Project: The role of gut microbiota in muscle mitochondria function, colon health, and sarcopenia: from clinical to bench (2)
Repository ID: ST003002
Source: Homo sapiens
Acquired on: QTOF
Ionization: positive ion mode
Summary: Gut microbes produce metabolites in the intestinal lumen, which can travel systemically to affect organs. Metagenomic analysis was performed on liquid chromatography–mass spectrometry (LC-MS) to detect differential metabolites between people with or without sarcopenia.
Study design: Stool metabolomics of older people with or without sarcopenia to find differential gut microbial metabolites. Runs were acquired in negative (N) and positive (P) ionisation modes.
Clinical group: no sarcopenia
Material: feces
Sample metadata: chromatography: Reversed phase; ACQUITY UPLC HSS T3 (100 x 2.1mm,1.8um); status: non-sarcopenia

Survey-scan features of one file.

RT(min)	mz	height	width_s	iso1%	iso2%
6.04	549.4	3.1e2	6	-	-
6.05	269.1	9.2e2	3	-	-
6.05	310.1	5.5e2	3	-	-
6.05	572.4	3.6e2	2	-	-
6.05	397.2	3.4e2	2	-	-
6.05	122.1	3.3e2	2	-	-
6.06	363.2	1.5e3	3	19	-
6.06	150.1	8.5e2	3	-	-
6.06	275.1	7.8e2	3	-	-
6.06	499.3	4.3e2	2	-	-
6.06	241.2	3.3e2	11	-	-
6.06	313.1	3.1e2	2	-	-
6.07	381.3	9.5e2	8	-	-
6.08	130.2	3.2e2	4	-	-
6.08	263.2	3.2e2	9	-	-
6.08	283.1	3.3e2	2	-	-
6.09	532.4	3.2e2	2	-	-
6.10	325.2	3.6e2	5	-	-
6.11	307.2	3.8e2	33	-	-
6.11	247.1	3.0e2	5	-	-
6.12	339.0	4.1e2	6	-	-
6.12	107.1	3.4e2	13	-	-
6.13	427.3	1.3e3	6	25	-
6.13	295.2	8.2e2	15	-	-
6.13	81.1	4.2e2	19	-	-
6.13	293.2	3.2e2	6	-	-
6.13	549.4	3.9e2	3	-	-
6.14	241.2	3.5e2	3	-	-
6.14	225.2	2.2e2	4	-	-
6.15	333.2	1.6e3	3	29	-
6.15	545.3	3.9e2	14	-	-
6.15	213.1	3.9e2	2	-	-
6.15	283.2	3.7e2	8	-	-
6.15	95.1	3.6e2	16	-	-
6.15	367.2	2.6e2	6	-	-
6.16	563.4	4.1e2	28	-	-
6.17	347.2	2.9e2	7	-	-
6.18	108.0	2.7e2	3	-	-
6.18	263.2	4.8e2	3	-	-
6.18	281.2	4.3e2	7	-	-
6.18	561.3	3.3e2	16	-	-
6.19	327.2	5.1e2	2	-	-
6.19	412.3	4.6e2	3	-	-
6.19	293.2	3.7e2	3	-	-
6.19	83.1	2.6e2	3	-	-
6.21	323.2	5.9e2	29	-	-
6.21	145.1	5.2e2	6	-	-
6.21	345.2	4.7e2	2	-	-
6.21	306.1	3.6e2	2	-	-
6.22	243.1	1.8e3	5	-	-
6.22	385.1	3.7e2	3	-	-
6.23	303.1	1.6e3	4	-	-
6.23	271.3	6.7e2	4	-	-
6.24	222.2	1.0e3	5	-	-
6.24	300.2	6.2e2	3	-	-
6.25	302.2	1.0e3	3	-	-
6.25	361.2	4.9e2	2	-	-
6.25	130.2	2.9e2	6	-	-
6.29	240.2	3.6e2	2	-	-
6.29	158.0	3.4e2	5	-	-
6.30	293.2	2.9e2	3	-	-
6.31	336.2	4.0e2	2	-	-
6.32	94.0	4.1e2	54	-	-
6.33	365.2	3.1e2	3	-	-
6.33	241.2	3.6e2	8	-	-
6.33	353.2	2.4e2	2	-	-
6.34	230.2	1.1e3	4	-	-
6.34	130.2	3.5e2	3	-	-
6.35	247.2	7.1e2	4	-	-
6.35	256.3	4.6e2	4	-	-
6.36	430.3	7.5e2	14	-	-
6.36	187.1	3.2e2	8	-	-
6.38	430.4	6.3e2	4	46	-
6.38	503.3	5.5e2	4	-	-
6.39	143.0	6.4e2	158	-	-
6.39	241.1	3.2e2	3	-	-
6.41	465.3	4.2e2	2	-	-
6.42	406.4	1.4e3	4	-	-
6.42	83.0	2.9e2	4	-	-
6.43	275.3	1.5e3	7	-	-
6.43	257.0	1.4e3	164	-	-
6.43	293.2	5.8e2	8	-	-
6.43	517.3	3.7e2	9	-	-
6.43	158.0	3.1e2	7	-	-
6.43	531.4	2.9e2	10	-	-
6.43	130.2	3.6e2	7	-	-
6.44	290.3	4.6e2	6	-	-
6.44	241.2	4.0e2	3	-	-
6.47	302.2	7.3e2	4	-	-
6.47	229.2	3.7e2	8	-	-
6.47	342.2	2.5e2	3	-	-
6.48	223.2	4.8e2	90	-	-
6.48	516.3	4.6e2	4	-	-
6.48	426.3	3.3e2	2	-	-
6.48	476.3	7.2e2	2	-	-
6.48	267.2	3.2e2	9	-	-
6.49	591.3	7.8e2	9	-	-
6.49	365.2	3.5e2	11	-	-
6.49	470.4	3.0e2	2	-	-
6.50	241.2	5.1e2	9	-	-
6.51	95.1	5.0e2	12	-	-
6.51	81.1	4.3e2	14	-	-
6.51	367.2	2.7e2	4	-	-
6.52	209.2	2.9e2	7	-	-
6.53	507.4	6.8e2	2	-	-
6.53	529.3	5.9e2	3	-	-
6.53	596.4	3.0e2	8	-	-
6.54	263.2	6.0e2	12	-	-
6.54	347.2	3.1e2	13	-	-
6.55	81.1	4.8e2	3	-	-
6.55	307.2	4.0e2	58	-	-
6.55	283.2	3.4e2	11	-	-
6.58	474.4	7.6e2	4	-	-
6.58	503.3	3.2e2	3	-	-
6.58	240.2	1.3e3	3	-	-
6.58	365.3	1.1e3	3	-	-
6.58	401.4	8.9e2	4	-	-
6.59	229.2	8.6e2	7	-	-
6.59	486.3	4.7e2	2	-	-
6.60	81.1	4.9e2	2	-	-
6.61	674.3	6.9e2	4	50	-
6.61	676.3	3.3e2	3	-	-
6.62	353.2	5.5e2	33	-	-
6.62	175.1	5.7e2	8	-	-
6.63	95.1	8.2e2	9	-	-
6.63	193.2	7.3e2	8	-	-
6.63	211.2	7.1e2	11	-	-
6.63	81.1	5.1e2	6	-	-
6.63	266.2	3.8e2	4	-	-
6.63	529.9	3.6e2	20	-	-
6.63	83.0	3.5e2	3	-	-
6.63	405.3	3.4e2	2	-	-
6.64	109.1	4.5e2	10	-	-
6.64	108.0	3.2e2	13	-	-
6.66	279.1	3.4e2	4	-	-
6.67	241.2	4.6e2	12	-	-
6.67	535.3	2.3e2	2	-	-
6.67	547.4	3.2e2	15	-	-
6.68	426.3	7.3e2	4	-	-
6.68	498.3	3.7e2	2	-	-
6.68	267.2	3.2e2	7	-	-
6.69	158.2	8.2e2	3	-	-
6.69	291.2	3.4e2	2	-	-
6.70	465.3	3.7e2	21	-	-
6.71	503.3	3.2e2	2	-	-
6.72	275.3	5.7e2	7	-	-
6.72	533.4	3.2e2	4	-	-
6.72	229.1	2.4e2	3	-	-
6.73	349.3	7.9e2	6	-	-
6.73	347.2	6.6e2	3	-	-
6.74	412.3	4.3e2	2	-	-
6.74	337.2	3.1e2	4	-	-
6.75	390.3	5.0e2	3	-	-
6.77	318.3	1.4e3	14	-	-
6.77	295.2	1.1e3	30	-	-
6.77	498.3	4.2e2	2	-	-
6.77	239.2	3.3e2	3	-	-
6.77	519.3	2.7e2	6	-	-
6.77	326.3	4.4e2	4	-	-
6.78	291.2	4.4e2	9	-	-
6.78	81.1	3.4e2	6	-	-
6.79	492.3	1.3e3	3	32	-
6.80	328.2	8.2e2	48	-	-
6.80	255.2	2.9e2	5	-	-
6.80	277.2	2.5e2	2	-	-
6.81	275.3	5.0e2	7	-	-
6.81	545.3	3.5e2	42	-	-
6.81	517.3	3.3e2	13	-	-
6.82	253.2	4.0e2	6	-	-
6.83	325.2	2.7e2	5	-	-
6.84	369.2	3.5e2	23	-	-
6.84	269.2	3.0e2	8	-	-
6.86	97.1	5.0e2	4	-	-
6.86	394.3	3.2e2	3	-	-
6.87	291.2	1.2e3	3	-	-
6.87	109.1	3.9e2	4	-	-
6.87	229.1	2.9e2	2	-	-
6.88	291.2	1.6e3	2	-	-
6.88	295.2	8.8e2	2	-	-
6.88	283.2	4.0e2	21	-	-
6.88	529.9	3.7e2	49	-	-
6.89	163.1	6.9e2	93	-	-
6.90	277.2	8.8e2	4	-	-
6.90	251.2	4.1e2	5	-	-
6.90	275.2	3.5e2	7	-	-
6.90	359.2	3.3e2	2	-	-
6.91	335.2	6.6e2	54	-	-
6.92	284.2	4.9e2	2	-	-
6.92	295.2	1.0e3	39	-	-
6.92	312.3	6.1e2	5	-	-
6.93	655.3	1.3e3	3	34	-
6.93	286.2	3.9e2	6	-	-
6.94	293.2	9.6e2	19	-	-
6.94	333.2	9.1e2	71	-	-
6.94	346.3	7.9e2	64	-	-
6.97	339.0	5.5e2	60	-	-
6.97	364.3	3.3e2	26	-	-
6.97	89.1	3.3e2	11	-	-
6.97	515.3	2.4e2	4	-	-
6.98	279.1	1.5e3	3	-	-
